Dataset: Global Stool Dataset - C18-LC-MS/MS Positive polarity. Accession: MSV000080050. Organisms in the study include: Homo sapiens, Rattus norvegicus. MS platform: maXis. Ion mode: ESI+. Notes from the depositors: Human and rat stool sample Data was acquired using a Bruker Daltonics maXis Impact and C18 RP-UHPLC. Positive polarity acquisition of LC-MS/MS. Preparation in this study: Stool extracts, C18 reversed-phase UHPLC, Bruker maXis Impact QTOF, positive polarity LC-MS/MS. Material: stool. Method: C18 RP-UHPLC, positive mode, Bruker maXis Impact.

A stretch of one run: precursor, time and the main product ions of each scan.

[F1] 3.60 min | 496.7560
110.071 278
120.082 388
129.103 823
136.075 471
137.061 250
156.010 388
169.097 450
173.091 292
185.102 333
199.179 537
201.123 262
237.136 303
254.158 322
317.142 273
352.161 426
488.248 455
494.209 350
495.240 999

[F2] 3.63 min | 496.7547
110.069 486
120.080 803
129.102 789
136.075 999
151.081 481
159.079 623
165.053 448
169.133 601
185.088 462
195.110 481
199.180 459
220.117 538
229.156 532
237.126 527
243.106 508
437.237 532
494.195 560
495.239 852

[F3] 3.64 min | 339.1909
120.081 54
123.083 36
126.091 38
134.097 65
136.074 212
137.059 42
137.084 57
150.092 39
151.074 86
164.070 122
165.055 68
175.122 36
182.081 77
194.115 72
196.096 999
197.080 303
212.134 37
337.215 35

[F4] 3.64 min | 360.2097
129.102 82
132.101 75
138.092 67
141.102 150
149.069 97
156.102 273
158.098 73
167.081 81
177.065 272
183.111 98
184.095 115
201.123 999
202.128 95
203.121 67
235.058 79
296.137 76
314.179 67
358.166 94

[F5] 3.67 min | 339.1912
120.081 66
122.058 38
126.090 50
130.085 36
136.076 237
137.059 54
137.079 41
146.061 33
150.093 57
151.077 61
164.070 55
177.104 37
182.080 89
194.118 85
196.097 999
197.081 333
198.086 37
323.140 57

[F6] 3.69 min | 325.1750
136.076 470
137.079 61
164.071 999
165.073 102
182.081 143
222.112 37
250.107 34

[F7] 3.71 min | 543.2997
133.087 578
136.076 281
143.116 226
155.070 459
164.070 213
181.060 235
182.081 228
191.049 219
199.070 285
199.178 364
201.100 193
215.136 202
302.080 344
312.155 999
320.092 368
415.161 223
433.176 470
541.244 271

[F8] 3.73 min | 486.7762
120.080 573
129.103 898
130.086 490
137.059 495
143.116 620
171.110 492
187.108 625
187.144 999
201.123 566
223.072 500
229.153 512
231.170 470
235.107 891
254.125 544
257.091 810
385.218 561
485.189 598
485.228 733

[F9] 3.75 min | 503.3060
120.081 501
129.103 745
133.087 999
136.075 417
141.066 395
157.133 455
173.126 366
177.112 722
178.118 349
187.139 386
197.130 556
211.106 384
215.138 834
235.107 616
237.124 381
242.148 427
243.136 530
257.087 475

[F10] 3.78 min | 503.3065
120.081 462
129.103 481
130.051 372
132.101 446
133.086 999
136.077 624
143.117 555
177.112 597
197.128 673
202.085 357
215.139 597
217.096 331
229.153 679
235.108 452
240.134 354
243.135 663
244.137 336
257.091 739

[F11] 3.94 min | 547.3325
129.101 188
133.086 999
134.089 119
156.077 151
177.112 420
185.092 154
201.123 166
202.127 113
215.140 196
223.143 181
231.101 132
243.140 133
249.123 130
258.117 120
279.132 117
348.156 120
545.206 125
545.253 123

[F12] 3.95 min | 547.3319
110.070 376
120.080 724
133.085 747
136.076 975
143.116 388
166.088 478
168.102 361
171.115 367
173.130 457
177.111 340
180.102 474
187.107 363
201.123 476
205.069 352
215.139 999
245.186 410
301.155 440
545.290 340

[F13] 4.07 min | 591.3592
116.070 79
120.081 108
133.086 999
136.075 88
173.128 80
175.119 117
177.112 377
178.115 79
180.102 96
187.075 79
201.123 101
207.113 84
221.133 99
241.132 86
263.137 85
287.134 96
384.166 96
588.208 86

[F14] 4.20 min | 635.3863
133.086 804
139.039 160
159.088 198
164.071 553
165.073 241
166.088 190
177.112 407
180.105 144
182.082 999
183.083 160
188.072 185
215.138 152
291.170 324
309.180 889
310.183 168
311.140 219
347.158 317
348.158 191

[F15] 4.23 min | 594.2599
120.082 222
132.077 552
136.074 477
159.094 230
164.071 422
173.131 207
180.102 446
182.083 406
205.095 195
256.093 415
258.110 261
261.123 201
290.076 195
321.143 333
338.105 410
435.190 206
469.175 243
594.261 999

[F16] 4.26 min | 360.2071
99.045 999
100.051 280
110.070 210
111.043 444
120.082 190
122.064 297
125.060 406
126.093 215
129.054 200
133.087 491
137.062 299
144.076 303
151.040 259
155.071 373
180.104 334
187.141 373
240.105 195
337.168 190

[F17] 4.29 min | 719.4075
113.057 37
129.100 42
133.085 170
151.039 38
155.071 61
173.084 66
177.113 66
180.102 60
199.096 38
217.132 46
243.123 32
263.108 36
287.149 47
304.130 34
305.157 49
375.200 32
716.326 39
717.368 999

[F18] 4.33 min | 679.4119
126.091 309
129.102 247
133.086 774
136.076 369
171.112 291
175.094 316
177.110 255
180.101 466
181.049 502
213.125 249
219.079 272
227.103 300
229.151 318
332.114 258
343.165 999
344.166 302
345.156 244
377.146 338

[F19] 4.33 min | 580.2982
120.081 85
129.102 35
136.075 62
159.078 33
180.103 174
181.105 37
201.125 36
202.082 32
229.155 47
233.164 46
258.108 43
276.119 999
277.122 105
278.121 52
290.109 39
324.149 37
578.276 38
580.296 58

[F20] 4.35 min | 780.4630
99.045 115
111.044 167
131.072 143
133.087 999
155.071 579
173.082 202
175.099 122
177.112 680
199.098 138
221.139 125
261.134 101
283.175 132
287.150 151
305.160 107
331.174 107
763.436 486
764.441 197
780.463 306

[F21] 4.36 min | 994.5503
126.056 37
195.116 34
227.177 33
421.281 44
574.271 51
575.280 30
671.327 138
672.330 64
750.369 36
768.382 999
769.386 438
770.385 176
994.553 219

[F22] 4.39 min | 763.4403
99.046 47
111.045 79
120.083 45
126.060 49
131.072 54
133.088 190
134.090 43
155.071 152
173.082 58
177.114 183
180.105 84
207.124 47
217.114 53
221.142 61
243.126 63
261.138 47
287.146 57
761.401 999

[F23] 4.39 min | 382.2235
133.088 525
134.098 410
145.018 825
155.073 477
163.029 455
177.110 495
180.104 910
189.045 548
197.202 370
207.058 752
217.104 457
233.073 935
238.108 424
240.115 433
251.084 774
277.099 999
321.126 481
359.186 580

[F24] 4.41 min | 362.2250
102.069 200
110.077 157
124.081 210
133.066 640
133.084 344
163.042 205
169.103 169
177.055 999
177.115 223
180.103 270
187.119 167
187.146 172
192.101 178
205.053 250
206.119 295
297.119 227
342.176 193
344.169 161

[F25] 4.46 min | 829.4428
133.086 8
177.112 6
829.444 999

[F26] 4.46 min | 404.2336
99.045 673
100.052 524
111.044 580
122.065 344
125.061 226
129.054 217
133.066 203
133.087 999
137.059 237
144.079 293
153.019 199
155.070 459
166.090 184
177.111 264
199.097 246
206.118 237
223.059 390
239.152 180

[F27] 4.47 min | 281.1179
103.055 288
107.050 344
120.081 999
121.084 194
133.064 238
134.097 253
138.089 137
145.065 143
150.099 149
152.035 138
161.061 272
163.049 142
166.088 108
176.110 137
180.105 150
188.104 113
207.056 110
234.116 125

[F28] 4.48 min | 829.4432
133.086 15
134.091 6
139.041 5
177.114 12
181.051 5
229.155 5
331.083 8
332.084 8
825.497 7
829.444 999

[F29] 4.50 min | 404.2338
99.044 403
111.045 386
120.081 457
131.068 417
133.086 542
144.078 556
166.086 999
177.111 390
180.105 587
192.102 529
205.091 403
206.117 474
218.098 397
223.066 417
233.069 937
251.080 633
277.098 551
381.194 507

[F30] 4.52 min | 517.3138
110.072 155
162.102 73
180.106 52
207.123 49
208.107 53
213.134 143
214.136 31
225.135 999
226.138 118
517.314 306

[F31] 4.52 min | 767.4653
120.083 372
133.088 999
136.077 365
159.093 306
168.099 302
177.111 673
180.102 592
181.049 400
182.083 477
225.136 326
229.121 317
243.111 767
279.133 297
285.129 284
305.185 446
343.168 293
764.405 315
765.347 356

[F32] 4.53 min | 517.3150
110.072 315
111.075 35
116.071 54
162.102 103
180.109 59
207.126 71
208.109 37
213.134 154
225.135 999
226.137 141
373.142 51
517.314 259

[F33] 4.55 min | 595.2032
120.080 133
136.076 99
179.071 95
180.102 298
181.050 396
181.103 87
201.122 91
207.065 154
251.090 171
265.108 999
266.110 227
274.090 147
290.134 318
292.096 179
303.086 99
315.084 99
331.081 181
593.274 95

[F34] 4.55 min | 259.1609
108.081 353
110.072 965
111.075 92
116.070 70
126.091 82
135.091 108
148.087 100
150.094 110
161.111 64
162.103 999
163.106 126
164.118 89
168.103 134
176.117 79
180.112 313
208.108 98
225.136 196
226.137 79

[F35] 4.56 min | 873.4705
133.086 15
155.071 10
873.470 999

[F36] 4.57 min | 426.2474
99.044 707
109.066 225
111.044 232
122.065 463
125.059 259
129.056 302
133.087 999
144.079 806
155.070 621
166.088 352
177.110 461
180.101 522
210.112 229
233.068 370
249.120 215
259.082 217
277.093 281
281.151 241

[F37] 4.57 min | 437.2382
99.046 470
120.081 459
133.087 439
150.090 452
177.110 472
180.101 999
192.102 406
204.102 901
276.126 373
295.143 382
305.156 426
347.169 727
349.183 755
375.201 430
391.196 641
393.205 577
435.221 461
437.241 723

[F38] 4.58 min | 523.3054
111.045 209
133.087 676
137.059 312
155.069 427
166.085 185
175.097 218
177.114 480
180.102 999
181.106 227
218.061 291
283.178 173
287.148 202
297.123 185
303.172 346
325.120 206
504.232 172
521.240 191
523.304 199

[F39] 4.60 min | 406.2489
102.069 337
120.081 376
133.064 374
133.086 999
136.075 347
150.091 347
167.107 317
176.069 307
180.101 943
181.101 274
187.088 286
192.100 268
193.098 271
261.103 481
262.108 268
279.133 386
404.166 376
404.220 323

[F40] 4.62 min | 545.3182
111.043 399
113.061 245
120.080 433
133.086 999
136.077 192
137.060 270
151.098 190
153.055 202
155.070 448
175.093 217
177.111 403
180.102 387
199.099 273
239.149 240
243.125 334
287.150 198
542.780 207
543.270 215

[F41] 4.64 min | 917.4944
111.044 5
123.044 6
126.091 5
133.086 24
134.089 6
155.070 5
177.111 11
181.049 8
182.083 6
228.137 5
897.515 5
913.538 7
914.544 5
917.495 999

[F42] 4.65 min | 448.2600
99.044 492
100.052 416
111.044 261
122.062 735
129.055 268
133.065 251
133.086 999
134.091 270
144.079 300
145.034 268
155.069 701
156.075 339
158.080 273
166.088 467
177.111 754
180.102 818
188.073 301
237.076 310

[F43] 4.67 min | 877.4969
133.085 19
134.088 9
173.128 11
177.113 28
180.105 11
181.049 24
213.124 11
220.100 11
229.160 9
272.172 11
290.133 11
293.191 10
355.165 22
873.461 44
873.528 11
874.467 45
875.471 32
877.497 999

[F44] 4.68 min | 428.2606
102.069 210
120.080 82
133.086 363
138.092 86
144.082 78
147.045 99
155.036 83
173.050 115
177.114 159
180.101 999
181.105 198
191.060 105
209.068 80
264.099 92
305.148 146
410.160 102
410.228 112
426.196 140

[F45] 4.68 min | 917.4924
133.086 169
136.074 71
181.049 167
215.137 80
227.143 69
242.153 72
257.165 66
293.181 141
294.194 68
305.185 114
331.166 75
355.084 69
400.168 78
595.133 69
642.340 81
915.347 92
915.447 66
917.492 999

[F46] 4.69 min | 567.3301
99.044 138
111.043 306
113.059 163
133.086 999
137.059 306
151.097 130
155.070 280
175.096 106
177.113 404
180.103 245
195.122 145
199.097 216
239.149 138
243.122 217
283.172 97
287.148 165
564.791 105
567.326 139

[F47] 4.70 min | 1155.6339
111.044 20
133.085 66
176.103 10
177.111 40
178.115 20
180.098 20
183.086 10
201.119 12
220.075 11
229.120 13
243.121 17
244.126 11
287.147 22
315.089 10
332.178 18
375.198 11
1151.677 14
1155.635 999

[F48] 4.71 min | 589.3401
111.045 132
133.086 242
136.074 122
168.101 119
177.111 260
180.101 337
195.010 167
201.122 170
233.070 119
293.184 102
349.182 106
393.208 121
418.141 99
564.790 111
586.302 714
586.803 999
587.304 321
587.808 160

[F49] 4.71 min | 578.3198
133.085 999
137.058 260
155.067 418
177.110 240
180.102 729
199.095 240
217.104 390
243.121 296
261.129 472
305.154 464
331.171 430
349.183 704
393.209 484
433.206 321
437.236 588
481.265 437
525.287 213
576.260 332

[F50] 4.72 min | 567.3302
95.049 157
111.043 210
113.060 163
129.101 144
133.086 999
137.060 210
155.071 343
156.074 140
157.089 188
177.111 412
180.102 349
195.121 189
199.096 182
239.148 180
243.122 150
262.085 166
287.147 167
331.173 158

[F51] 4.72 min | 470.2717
99.044 572
110.069 383
111.043 461
120.080 330
122.065 593
129.052 358
131.069 317
133.087 999
137.060 433
144.077 488
155.071 841
156.078 356
166.090 458
168.102 341
173.080 362
177.110 590
180.101 599
347.161 796

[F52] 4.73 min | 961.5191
133.085 35
168.104 12
177.112 15
180.100 15
181.049 15
214.119 14
221.137 11
229.124 10
229.156 13
235.118 10
245.133 13
305.149 11
391.110 12
957.561 13
958.563 10
959.415 10
959.506 12
961.520 999

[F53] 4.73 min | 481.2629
99.044 236
110.071 177
120.081 324
133.086 492
137.064 165
156.076 320
166.087 166
168.101 254
177.113 185
180.101 999
217.102 202
253.155 158
305.155 170
349.177 363
375.204 166
435.221 189
437.240 335
479.244 189

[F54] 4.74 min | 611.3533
133.086 999
137.060 228
155.069 208
177.112 431
180.101 593
199.097 179
243.123 184
287.147 218
331.174 175
343.164 506
344.171 841
345.178 264
468.255 212
470.262 233
486.252 187
608.317 729
608.817 869
609.322 855

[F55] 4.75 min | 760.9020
129.102 153
145.098 117
173.091 238
201.123 999
217.082 120
219.133 771
229.118 461
272.159 177
301.149 125
344.146 170
427.180 123
445.194 163
498.223 185
516.230 153
580.802 117
581.304 150
587.266 128
716.410 129

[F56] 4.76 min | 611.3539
133.086 365
180.101 511
343.164 853
344.172 999
345.178 636
468.249 187
469.254 171
470.265 551
471.264 137
484.244 186
486.259 346
487.264 164
565.298 121
591.316 213
608.316 589
608.818 560
609.323 660
609.822 118

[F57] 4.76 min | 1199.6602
133.085 65
137.061 19
155.070 12
177.113 36
181.051 15
221.140 18
243.122 25
287.148 16
288.152 14
331.172 15
375.200 17
376.196 10
415.247 12
1179.689 11
1194.711 11
1195.707 18
1197.732 10
1199.663 999

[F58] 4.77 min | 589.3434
111.044 288
113.059 119
131.070 110
133.086 999
134.088 114
137.060 122
151.096 93
155.070 235
168.101 89
175.095 112
177.112 576
180.102 201
195.123 103
199.096 265
239.149 106
243.122 295
287.149 182
331.175 94

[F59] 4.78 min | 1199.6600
133.086 67
137.056 10
175.094 10
177.110 26
180.100 12
243.120 20
245.117 10
287.146 12
331.172 31
332.179 10
375.198 16
376.200 15
419.226 18
420.230 10
463.250 12
1195.702 11
1196.700 21
1199.660 999

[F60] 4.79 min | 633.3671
111.045 157
133.085 999
137.059 137
155.070 211
177.111 446
180.104 117
195.122 179
199.096 114
239.148 110
287.149 226
327.201 112
331.175 210
375.202 103
419.228 100
630.330 380
630.833 290
631.331 124
631.838 117
